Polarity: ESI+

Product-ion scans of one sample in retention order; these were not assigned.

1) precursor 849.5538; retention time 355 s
849.5560;100%
644.0187;5%
391.2539;5%
768.2235;4%
123.0749;4%
318.0955;4%
659.1960;4%
333.2050;4%
736.4731;4%
752.0052;4%
203.1404;4%
484.7604;4%
167.1043;3%
413.9821;3%
467.0250;3%
846.5667;3%
301.1702;3%
371.1394;3%
615.1688;3%
793.9882;3%
575.2598;3%
317.0975;3%
490.1543;3%
544.2916;3%
557.3635;3%
692.4025;3%
524.2857;3%
758.0633;3%
134.0939;3%
273.0169;3%
445.3038;3%
482.0954;3%
517.0355;3%
847.6453;3%
109.1021;3%
453.3141;3%

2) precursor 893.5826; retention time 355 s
893.5770;100%
702.7191;6%
175.1147;6%
417.0085;6%
779.4650;5%
427.1411;5%
890.5160;5%
455.1603;5%
777.4550;5%
221.0503;5%
379.2947;5%
282.2881;4%
681.3876;4%
274.9753;4%
644.9933;4%
707.0133;4%
891.3245;4%
375.2532;4%
383.2101;4%
493.3045;4%
757.3133;4%
325.3237;4%
367.1297;4%
499.3857;4%
545.0354;4%
862.3883;4%
419.1885;4%
495.1616;4%
632.6614;4%
786.4844;4%
833.5310;4%
756.1830;3%
839.3934;3%
855.5584;3%
509.2778;3%
511.2791;3%

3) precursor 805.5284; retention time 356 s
805.5332;100%
268.0998;9%
215.0578;8%
417.6577;8%
539.2449;7%
574.0465;7%
433.2167;7%
183.1007;6%
492.1268;6%
633.1106;6%
803.3024;6%
133.0849;5%
617.4529;5%
196.8801;5%
577.3104;5%
577.7307;5%
641.0063;5%
333.2469;5%
563.1394;5%
649.2861;5%
226.0984;4%
257.0189;4%
387.2275;4%
421.3927;4%
325.3255;4%
386.2944;4%
507.2304;4%
580.2690;4%
715.3293;4%
803.9031;4%
633.7034;4%
644.0044;4%
730.3448;4%
750.5592;4%
423.3576;4%
609.4431;4%

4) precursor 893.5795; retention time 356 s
893.5814;100%
419.1815;10%
779.5438;10%
113.0514;9%
595.3225;9%
724.9048;9%
890.6072;9%
520.2050;8%
700.3479;8%
852.0134;8%
243.1223;7%
799.3657;7%
125.0509;7%
403.1946;7%
406.9867;7%
496.3435;7%
524.1465;7%
620.2252;7%
152.8874;7%
464.5342;7%
667.3665;7%
556.9916;6%
730.7506;6%
757.7443;6%
215.1687;6%
308.0396;6%
516.7626;6%
456.6969;6%
810.2505;6%
832.4118;6%
121.0975;6%
326.3229;6%
401.4855;6%
775.3765;6%
781.5381;6%
283.0205;5%

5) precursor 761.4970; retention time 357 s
761.5038;100%
281.1416;9%
275.2223;8%
677.4732;8%
184.0680;8%
417.2309;7%
645.0206;7%
741.0085;7%
328.3302;7%
468.2304;7%
689.0284;7%
119.0777;6%
745.3791;6%
165.0922;6%
386.9471;6%
477.0735;6%
121.1084;6%
311.2205;6%
438.2195;6%
477.0011;6%
307.2685;5%
629.3083;5%
630.2423;5%
289.1300;5%
366.1966;5%
582.0633;5%
601.0662;5%
678.3580;5%
723.1649;5%
746.4055;5%
757.4766;5%
758.4510;5%
296.9027;5%
346.0036;5%
536.2698;5%
464.2443;5%

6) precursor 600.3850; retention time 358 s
600.3773;100%
243.1444;13%
597.8997;10%
254.1479;10%
586.1076;10%
443.4354;9%
133.0786;9%
454.3399;9%
166.0879;8%
514.1295;8%
551.1664;8%
292.0925;8%
430.2607;8%
299.1929;8%
491.5488;8%
498.9057;8%
596.6824;8%
155.0981;7%
265.1651;7%
516.8043;7%
177.1111;7%
452.2551;7%
558.0614;7%
354.1972;7%
364.2946;7%
275.2576;6%
436.1383;6%
566.2982;6%
213.0154;6%
232.1302;6%
276.1530;6%
562.8416;6%
573.1855;6%
598.4001;6%
214.0532;6%
336.2554;6%

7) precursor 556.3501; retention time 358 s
556.3491;100%
554.6545;24%
89.0578;21%
243.1485;12%
553.8722;12%
216.0484;12%
553.3586;11%
369.1937;11%
314.2365;9%
146.0903;9%
221.1351;9%
200.0252;9%
385.7045;9%
163.0284;8%
385.1754;8%
403.1283;8%
415.1782;8%
548.2250;8%
85.0696;8%
188.1008;8%
425.1978;8%
327.1303;7%
401.1422;7%
501.1608;7%
133.0680;7%
342.8417;7%
210.1145;6%
297.0409;6%
511.1771;6%
542.3228;6%
554.1793;6%
313.1495;6%
329.2145;6%
335.1905;6%
400.2141;6%
417.1835;6%

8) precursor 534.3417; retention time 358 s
534.3347;100%
177.1082;25%
531.3610;19%
133.0846;19%
327.1777;13%
378.3420;13%
249.1763;12%
411.1273;11%
439.7643;11%
380.2675;10%
497.6802;10%
362.2080;10%
248.1657;9%
136.0110;9%
243.2840;9%
379.3566;9%
532.6172;9%
415.2918;8%
512.1486;8%
532.2887;8%
121.0967;8%
225.0650;8%
322.9367;8%
434.1801;8%
496.2586;8%
513.3025;8%
517.1548;8%
158.9133;7%
277.1426;7%
403.2210;7%
473.6505;7%
532.3861;7%
189.1645;7%
470.8114;7%
495.3794;7%
173.0750;6%

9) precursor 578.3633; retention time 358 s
578.3616;100%
133.0829;10%
303.0571;9%
155.1039;9%
575.8636;8%
264.1555;8%
277.0913;8%
178.1166;7%
329.2509;7%
349.2009;7%
124.1116;7%
390.3071;7%
166.0888;7%
207.9694;7%
499.2013;6%
181.0391;6%
378.2262;6%
524.5191;6%
537.9617;6%
369.1993;5%
180.0068;5%
345.2034;5%
226.0151;5%
247.0560;5%
353.2109;5%
536.9716;5%
576.4001;5%
235.0947;5%
301.2250;5%
459.2997;5%
575.3777;5%
327.1979;5%
337.1958;5%
402.9221;5%
561.3896;5%
251.0748;4%

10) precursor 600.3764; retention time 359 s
600.3769;100%
598.3851;9%
589.9307;7%
597.8639;7%
155.0972;7%
362.8567;7%
369.1978;7%
159.1187;7%
261.7083;7%
558.7872;7%
273.1504;6%
124.0680;6%
307.1201;6%
351.1667;6%
435.1899;6%
555.5375;6%
275.1435;6%
317.2166;6%
459.2389;5%
597.3787;5%
156.9447;5%
307.2166;5%
575.3558;5%
89.0585;5%
117.0907;5%
184.9389;5%
314.7281;5%
133.0869;5%
320.0561;5%
342.0198;5%
372.2220;5%
539.1154;5%
301.2834;4%
372.9051;4%
537.3543;4%
540.2593;4%

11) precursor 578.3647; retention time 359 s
578.3624;100%
576.3773;24%
133.0861;15%
483.2792;12%
575.9165;12%
254.1356;11%
339.8994;11%
210.1130;10%
462.8771;10%
438.0330;10%
136.0606;10%
575.8491;10%
575.3396;9%
85.0999;9%
175.0922;9%
279.6890;8%
536.9730;8%
111.1159;8%
329.8500;8%
385.8785;8%
458.1939;8%
208.1231;7%
245.1068;7%
344.8380;7%
423.2959;7%
89.0571;7%
124.9927;7%
274.9937;7%
277.1903;7%
576.1262;7%
388.2479;6%
424.9009;6%
151.1099;6%
341.2250;6%
511.0486;6%
533.0043;6%

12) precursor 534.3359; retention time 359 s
534.3372;100%
347.1127;11%
282.2898;11%
477.0659;10%
85.1010;9%
411.1240;9%
391.2086;9%
531.8227;9%
257.2555;8%
277.0131;8%
465.8070;8%
177.1107;8%
532.4620;8%
235.1316;7%
243.0579;7%
133.0884;7%
151.1097;7%
409.1464;7%
115.0638;6%
264.1785;6%
489.1406;6%
471.3142;6%
474.9674;6%
477.2328;6%
531.3411;6%
317.1601;6%
439.0535;6%
463.9321;6%
485.3292;6%
495.3368;6%
89.0520;5%
330.2575;5%
419.0062;5%
450.2954;5%
503.7042;5%
532.3521;5%

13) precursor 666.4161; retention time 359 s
666.4097;100%
663.9339;16%
609.1024;14%
664.4252;14%
663.4116;13%
210.1163;13%
256.8535;12%
622.2933;12%
445.4742;10%
133.0880;10%
473.1078;10%
608.3356;10%
85.1001;10%
233.0611;10%
199.1071;9%
211.1629;9%
347.1193;9%
649.1293;9%
203.0629;9%
245.0741;9%
631.3881;8%
407.2325;8%
437.2436;8%
609.7656;8%
127.1167;7%
320.9960;7%
336.2372;7%
378.1771;7%
521.2603;7%
177.1138;7%
485.2708;7%
490.1065;7%
617.8420;7%
278.9339;6%
324.8570;6%
608.2241;6%

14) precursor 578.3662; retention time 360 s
578.3605;100%
89.0586;8%
175.0956;6%
265.1642;5%
345.9133;5%
286.9988;5%
323.1378;5%
333.2046;5%
486.2532;5%
555.3298;5%
307.2167;5%
517.3497;4%
550.7997;4%
338.6604;4%
221.1263;4%
293.2298;4%
575.3580;4%
148.0750;4%
191.1068;4%
239.0938;4%
318.1191;4%
411.0020;4%
349.0534;4%
385.3449;4%
560.3217;4%
79.0500;4%
242.2813;4%
346.2052;4%
181.1945;3%
260.9948;3%
302.0573;3%
483.7802;3%
555.5708;3%
559.3450;3%
185.1152;3%
269.9681;3%

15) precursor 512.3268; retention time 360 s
512.3251;100%
267.0984;12%
282.2778;12%
503.7319;9%
509.2997;9%
119.0845;8%
192.1886;8%
481.2641;8%
435.1962;8%
173.0892;7%
219.1035;7%
252.1275;7%
466.0982;7%
146.9655;7%
155.1124;7%
181.0477;7%
509.8172;7%
107.0673;7%
499.1813;6%
123.0417;6%
271.1621;6%
278.2218;6%
221.1356;6%
192.0333;5%
375.1558;5%
491.2915;5%
424.0719;5%
472.2446;5%
199.0904;5%
272.9549;5%
473.3630;5%
348.0344;5%
235.9667;4%

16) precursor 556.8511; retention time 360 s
556.8562;100%
89.0584;31%
133.0973;25%
553.3368;25%
554.6585;21%
461.2744;20%
284.2883;16%
385.1749;16%
189.0856;14%
522.3224;14%
225.0975;13%
318.1982;13%
517.2862;13%
155.0981;12%
273.1032;12%
283.2895;11%
505.0248;11%
257.2545;11%
525.1481;11%
157.1032;10%
314.2823;10%
481.3233;10%
501.2855;10%
514.2926;10%
86.0883;10%
239.1417;10%
353.2235;10%
555.2238;10%
498.1679;9%
214.0743;9%
317.2074;9%
434.1991;9%
530.7011;9%
100.1221;8%
361.2538;8%
413.0497;8%

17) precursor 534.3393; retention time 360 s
534.3372;100%
531.8380;15%
378.3372;14%
528.2666;10%
225.0956;10%
89.0591;9%
155.0971;7%
531.3682;7%
145.0814;7%
146.0925;7%
532.0074;7%
327.2095;7%
489.2765;7%
124.0771;6%
511.8999;6%
529.1622;6%
425.2204;6%
532.3815;6%
163.1099;6%
169.0899;6%
431.2840;6%
104.1035;5%
520.3024;5%
177.1114;5%
245.0862;5%
352.2171;5%
370.1633;5%
477.2964;5%
125.0250;5%
375.1975;5%
425.1068;4%
514.2102;4%
234.1500;4%
251.0837;4%
341.2378;4%
415.2626;4%

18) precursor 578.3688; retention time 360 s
578.3655;100%
177.1099;11%
133.0823;9%
575.3496;9%
575.8594;7%
89.0548;7%
199.1275;6%
576.3660;6%
445.2659;5%
113.1343;5%
283.1794;5%
164.1062;5%
233.1434;5%
342.1869;5%
347.1607;5%
542.3202;5%
211.0440;4%
338.2446;4%
575.4438;4%
209.1526;4%
221.1361;4%
483.2806;4%
374.2188;4%
528.7493;4%
399.2608;4%
472.2724;4%
316.7169;4%
127.1075;4%
188.1059;4%
189.0370;4%
242.2811;4%
259.1592;4%
375.2016;4%
493.1448;4%
524.9628;4%
318.9282;3%

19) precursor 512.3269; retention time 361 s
512.3260;100%
133.0873;27%
89.0596;24%
250.1866;17%
119.0826;16%
221.1327;11%
487.1620;10%
426.8295;10%
251.0836;10%
302.0076;10%
468.7249;10%
510.3195;10%
166.0870;9%
359.9491;9%
378.3961;9%
290.1882;9%
509.2747;9%
466.0818;8%
509.3280;8%
256.2035;8%
284.2833;8%
383.2197;8%
131.0714;8%
368.3338;8%
401.2379;8%
413.2529;8%
444.1177;8%
199.1362;7%
224.8634;7%
242.2506;7%
493.0708;7%
507.2408;7%
254.0773;7%
385.1685;7%
495.3890;6%
193.1631;6%

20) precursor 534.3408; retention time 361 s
534.3374;100%
531.3234;18%
89.0569;17%
531.3569;15%
531.8189;15%
378.3484;12%
133.0912;11%
102.0686;10%
319.0263;9%
303.1274;9%
532.3165;9%
97.0993;8%
324.2161;8%
385.1745;8%
149.1410;7%
177.1135;7%
146.0945;7%
362.2542;7%
437.1556;7%
523.8414;7%
532.4764;7%
532.6255;7%
194.0531;7%
221.1368;7%
87.0442;7%
450.7856;7%
531.9095;7%
188.0954;6%
207.0519;6%
531.0407;6%
225.0970;6%
227.1964;6%
248.0431;6%
210.8864;6%
253.1033;6%
276.9567;6%

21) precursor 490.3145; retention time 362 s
490.3133;100%
177.1126;21%
487.8082;19%
227.2001;17%
218.0992;14%
107.0878;13%
170.9076;13%
120.9798;11%
189.1579;11%
83.0845;11%
305.1629;11%
355.2133;11%
155.0966;10%
341.1559;9%
90.0627;9%
416.6977;8%
85.0984;8%
321.1209;8%
335.2039;8%
467.2351;8%
102.0653;8%
222.9706;8%
487.2947;8%
89.0536;7%
315.2266;7%
321.1454;7%
319.0573;7%
258.2471;6%
438.0960;6%
173.1237;6%
267.9452;6%
338.2059;6%
413.1848;6%
419.1580;6%
488.2585;6%
219.9172;6%

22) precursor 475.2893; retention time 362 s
475.2858;100%
473.3405;15%
227.2030;14%
454.1809;14%
472.7790;9%
359.1848;7%
270.8945;7%
318.0131;6%
460.2388;6%
133.0826;6%
146.0260;6%
360.1082;6%
221.1160;5%
188.1467;5%
207.1132;5%
146.0804;5%
223.1236;5%
408.2530;5%
257.1049;5%
336.2064;5%
372.1841;5%
339.1447;4%
189.0050;4%
241.0678;4%
336.8161;4%
183.1148;4%
395.2069;4%
467.4896;4%
89.0581;4%
93.0673;4%
228.2043;4%
274.1780;4%
397.7265;4%
218.1454;4%
233.0720;4%
270.0493;4%

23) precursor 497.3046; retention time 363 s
497.3008;100%
433.1905;19%
227.1973;15%
228.2018;14%
282.2710;12%
343.3314;12%
87.0441;12%
313.7697;12%
396.1201;10%
111.0741;10%
495.3786;10%
123.1198;9%
133.0853;9%
219.1216;8%
247.9361;8%
263.1517;8%
89.0593;8%
251.1623;8%
459.8047;8%
487.8149;8%
224.9152;8%
230.9040;8%
473.1476;8%
201.0063;7%
397.1595;7%
210.1165;7%
221.0963;7%
277.1811;7%
319.1944;7%
343.3654;7%
344.3317;7%
481.3759;7%
269.0915;7%
184.0565;6%
258.9971;6%
438.2629;6%

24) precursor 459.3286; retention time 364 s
459.3312;100%
433.1945;29%
451.2024;9%
434.1927;7%
457.3186;6%
227.2018;6%
439.7399;6%
298.9095;5%
453.1792;5%
209.1622;5%
347.0545;5%
427.1581;5%
450.1933;5%
307.2631;5%
363.2257;5%
439.2522;5%
151.0345;5%
157.0977;5%
161.0931;5%
265.9354;5%
85.1018;4%
416.4913;4%
415.1835;4%
439.8771;4%
452.7651;4%
221.1320;4%
351.0051;4%
239.1409;4%
293.2033;4%
329.0779;4%
415.3585;4%
456.2058;4%
317.2043;3%
415.1597;3%
416.2080;3%

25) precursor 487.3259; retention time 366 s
487.3248;100%
485.2893;4%
485.3219;3%
484.2873;3%
133.0877;2%
233.0768;2%
404.9999;2%
433.0438;2%
469.9477;2%
453.3430;2%
102.0617;2%
438.4159;2%
483.9604;2%
186.9234;2%
281.1872;2%
89.0565;2%
195.0564;2%
254.1370;2%
396.0921;1%
134.0886;1%
329.7210;1%
339.3535;1%
440.0072;1%
471.3477;1%
480.3197;1%
330.2249;1%
405.0752;1%
465.2049;1%
307.1140;1%
398.1594;1%
471.9351;1%
213.1102;1%
389.2354;1%
453.6664;1%
466.3889;1%
341.8474;1%

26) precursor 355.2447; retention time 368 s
355.2431;100%
137.0029;12%
332.3285;8%
324.1681;7%
246.9794;7%
283.2447;6%
353.2652;5%
149.0103;5%
330.9394;5%
257.0041;4%

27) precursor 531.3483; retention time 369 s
531.3509;100%
281.0169;7%
529.3718;6%
505.4938;5%
529.3447;5%
122.0618;5%
284.1455;5%
332.1771;4%
359.2112;4%
184.9444;4%
206.0083;4%
295.1036;4%
379.3497;4%
131.0814;4%
340.1855;4%
446.2434;4%
461.2185;4%
308.9936;4%
169.1912;3%
262.9444;3%
324.9978;3%
221.0046;3%
413.2895;3%
433.1910;3%
441.1779;3%
463.5519;3%
511.3392;3%
529.8126;3%
376.9462;3%
406.3230;3%
125.0933;3%
439.2610;3%

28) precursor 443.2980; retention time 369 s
443.2980;100%
441.2690;10%
441.3159;6%
441.7668;6%
159.1135;5%
425.3480;4%
166.0928;3%
440.3032;3%
267.8433;3%
440.9309;3%
250.0876;3%
405.2140;3%
144.0672;3%
358.0344;3%
362.2169;3%
413.3458;3%
145.1025;3%
333.0248;2%
381.0182;2%
381.0948;2%
277.0974;2%
242.9051;2%
139.0686;2%
154.1294;2%
303.2380;2%
385.1786;2%
440.2273;2%
441.2242;2%
285.1799;2%
243.1189;2%
331.9609;2%
416.1689;2%
423.3660;2%

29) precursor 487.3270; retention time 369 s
487.3204;100%
485.3418;10%
133.0879;5%
485.2882;5%
95.0941;4%
395.2182;4%
451.1703;4%
85.0975;4%
471.9360;4%
290.1592;3%
340.9263;3%
431.3669;3%
433.2196;3%
389.1029;3%
232.8950;3%
247.1031;3%
161.1342;3%
313.2793;3%
445.5387;3%
393.2267;3%
144.0788;3%
163.0989;3%
169.1540;3%
327.0423;3%
348.1932;3%
424.2931;3%
438.7462;3%
485.7972;3%
484.3084;3%
419.7317;2%
484.3826;2%
177.1085;2%
319.1516;2%
393.1597;2%
455.3567;2%

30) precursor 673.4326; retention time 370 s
671.4343;100%
133.0792;71%
583.0108;60%
598.2197;53%
587.4897;48%
670.9284;48%
189.0451;47%
221.1414;47%
179.1157;45%
251.0173;42%
576.7538;42%
124.0780;39%
257.1876;39%
222.1483;37%
289.0590;37%
580.0345;37%
134.1048;35%
493.4769;35%
572.2969;35%
631.2476;35%
655.3848;35%
203.0465;34%
607.3760;34%
641.0277;34%
671.2855;34%
85.0995;32%
379.2343;32%
447.3195;32%
607.2812;32%
670.1693;32%
149.0847;31%
155.0996;31%
199.1223;31%
269.0139;31%
312.9478;31%
447.1624;31%

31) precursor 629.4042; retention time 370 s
629.3984;100%
89.0593;8%
626.9348;8%
90.0604;7%
133.0859;7%
612.3630;6%
302.2319;6%
564.2032;5%
287.1701;4%
563.8608;4%
117.0917;4%
594.7883;4%
443.1345;4%
617.3309;4%
523.0079;4%
621.8944;4%
85.0989;3%
189.0477;3%
203.0542;3%
623.6676;3%
551.1589;3%
372.1471;3%
497.2183;3%
580.9743;3%
310.1179;3%
125.1326;3%
224.1146;3%
281.1822;3%
377.2186;3%
99.1123;3%
113.0711;3%
393.2100;3%
459.2605;3%
508.3117;3%
483.3161;3%
567.2783;3%

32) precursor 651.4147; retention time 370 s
651.4140;100%
649.4468;40%
648.9249;17%
85.0995;8%
184.0801;8%
243.1508;8%
251.0818;6%
283.1669;6%
648.4050;6%
227.2356;6%
144.0780;5%
573.1072;5%
118.0875;5%
177.1158;5%
255.2056;5%
423.9982;5%
443.2575;5%
647.7162;5%
638.9565;5%
87.0437;5%
608.9042;5%
157.1580;4%
183.1359;4%
323.2565;4%
550.9609;4%
89.0577;4%
274.0343;4%
593.8459;4%
195.1066;4%
312.9738;4%
433.1324;4%
491.4114;4%
537.3447;4%
563.2227;4%
629.5593;4%
355.2474;4%

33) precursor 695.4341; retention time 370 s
695.4377;100%
693.4730;36%
693.4323;9%
692.9498;8%
251.0078;7%
479.2762;7%
316.9566;7%
383.3555;7%
189.1114;6%
230.1430;6%
271.2643;6%
188.1098;6%
461.9746;6%
259.0446;5%
144.0787;5%
177.1086;5%
287.1782;5%
368.1700;5%
157.1127;5%
221.1407;5%
377.1998;5%
133.0841;5%
320.6895;5%
467.8747;5%
530.9784;5%
87.0443;5%
89.0577;5%
537.2443;5%
483.3805;4%
692.9917;4%
367.0000;4%
574.9171;4%
606.4904;4%
638.9802;4%
558.0784;4%
604.2615;4%

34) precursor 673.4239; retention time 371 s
673.4283;100%
133.0889;7%
237.1530;5%
671.4296;5%
246.0764;5%
588.7786;4%
277.0054;4%
391.2614;4%
360.7068;4%
670.9469;4%
338.0869;4%
221.1364;3%
283.0809;3%
323.8980;3%
527.1357;3%
613.3800;3%
113.1288;3%
212.9217;3%
326.1985;3%
331.1938;3%
651.2705;3%
89.0647;3%
607.8989;3%
140.9586;3%
653.2289;3%
266.1732;3%
290.1801;3%
341.1918;3%
633.9443;3%
87.0337;3%
193.1118;3%
271.2686;3%
279.0972;3%
599.0010;3%
666.1266;3%
531.3292;3%

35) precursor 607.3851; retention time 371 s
607.3857;100%
605.4262;36%
89.0606;13%
459.2448;7%
604.9045;7%
285.1380;6%
593.3397;6%
604.6828;6%
531.0026;6%
563.8681;6%
276.1701;6%
577.5961;5%
263.1390;5%
144.0735;5%
188.1015;5%
186.1147;5%
219.0641;5%
290.2240;5%
177.1120;5%
221.1391;5%
575.3500;5%
300.1102;5%
146.0924;4%
199.1236;4%
287.1760;4%
298.1690;4%
303.1019;4%
412.1246;4%
395.2201;4%
596.8972;4%
604.3682;4%
178.1207;4%
410.3502;4%
205.0152;4%
377.3094;4%
421.2536;4%

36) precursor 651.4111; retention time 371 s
651.4097;100%
649.4449;41%
155.0975;9%
133.0908;7%
99.1125;7%
177.1068;6%
648.4222;6%
648.9284;5%
247.0729;5%
561.1776;5%
649.3958;4%
530.6605;4%
399.1536;4%
611.4401;4%
293.1396;4%
451.2168;4%
560.3101;4%
85.0953;4%
189.0504;4%
197.0985;4%
146.0533;3%
461.7679;3%
531.7148;3%
375.2099;3%
279.2073;3%
310.1390;3%
398.2523;3%
580.1443;3%
181.1220;3%
348.2950;3%
533.9416;3%
535.1237;3%
569.3422;3%
571.2197;3%
592.7739;3%
626.3881;3%

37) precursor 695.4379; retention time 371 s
695.4346;100%
693.4625;30%
133.0823;10%
309.1940;9%
692.9607;9%
175.0969;8%
429.3071;7%
409.4512;7%
679.7728;7%
565.0823;6%
594.0941;6%
430.2483;6%
692.7338;6%
168.1064;6%
367.2751;6%
603.0308;6%
672.7111;6%
641.5851;6%
692.2673;6%
257.0301;5%
307.1535;5%
323.1621;5%
495.2404;5%
638.2596;5%
150.8849;5%
95.0472;5%
227.1264;4%
421.2942;4%
500.2814;4%
620.8647;4%
678.7484;4%
327.1924;4%
598.8800;4%
145.0227;4%
575.5728;4%
370.2257;4%

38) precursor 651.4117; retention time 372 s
651.4106;100%
649.4528;18%
648.9378;11%
133.0832;9%
221.1370;8%
177.1092;6%
85.1027;3%
648.4037;3%
331.7021;3%
367.2598;2%
254.1395;2%
287.1783;2%
551.7633;2%
389.2656;2%
201.1362;2%
222.1445;2%
309.1619;2%
584.5695;2%
647.7236;2%
89.0582;2%
272.2671;2%
560.4948;2%
629.2324;2%
465.2724;2%
183.2121;2%
199.1307;2%
290.7285;2%
332.1781;2%
516.0797;2%
618.4244;2%
618.9160;2%
630.0624;2%
485.2873;2%
504.8671;2%
645.0959;2%
464.9038;2%

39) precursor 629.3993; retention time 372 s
629.4003;100%
287.6812;7%
221.1372;7%
626.9084;5%
133.0837;5%
626.3882;5%
575.0046;4%
276.1620;4%
627.4153;3%
506.2849;3%
565.0045;3%
241.2133;3%
504.8322;3%
117.0915;3%
463.7682;3%
167.0977;3%
177.1119;3%
596.4105;3%
161.1138;3%
615.3582;3%
199.1177;3%
243.1518;3%
309.2003;3%
312.2382;3%
505.7898;3%
124.0951;2%
127.1542;2%
299.1592;2%
200.1391;2%
537.3222;2%
573.2614;2%
434.2708;2%
583.9318;2%
210.1200;2%
244.9863;2%
371.2282;2%

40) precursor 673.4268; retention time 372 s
673.4219;100%
133.0835;8%
670.9250;8%
671.4445;7%
205.1407;5%
670.4056;5%
640.4134;5%
528.8972;4%
615.8592;4%
264.9252;4%
582.3517;4%
99.1140;4%
131.0675;4%
671.3833;4%
665.5939;4%
661.3503;4%
124.0790;3%
177.1124;3%
232.1299;3%
511.2274;3%
544.0927;3%
87.0388;3%
273.1810;3%
309.1884;3%
631.1507;3%
183.2162;3%
187.0289;3%
243.1514;3%
272.9397;3%
381.0924;3%
617.3607;3%
624.4626;3%
121.1042;3%
208.1349;3%
266.8467;3%
457.0831;3%
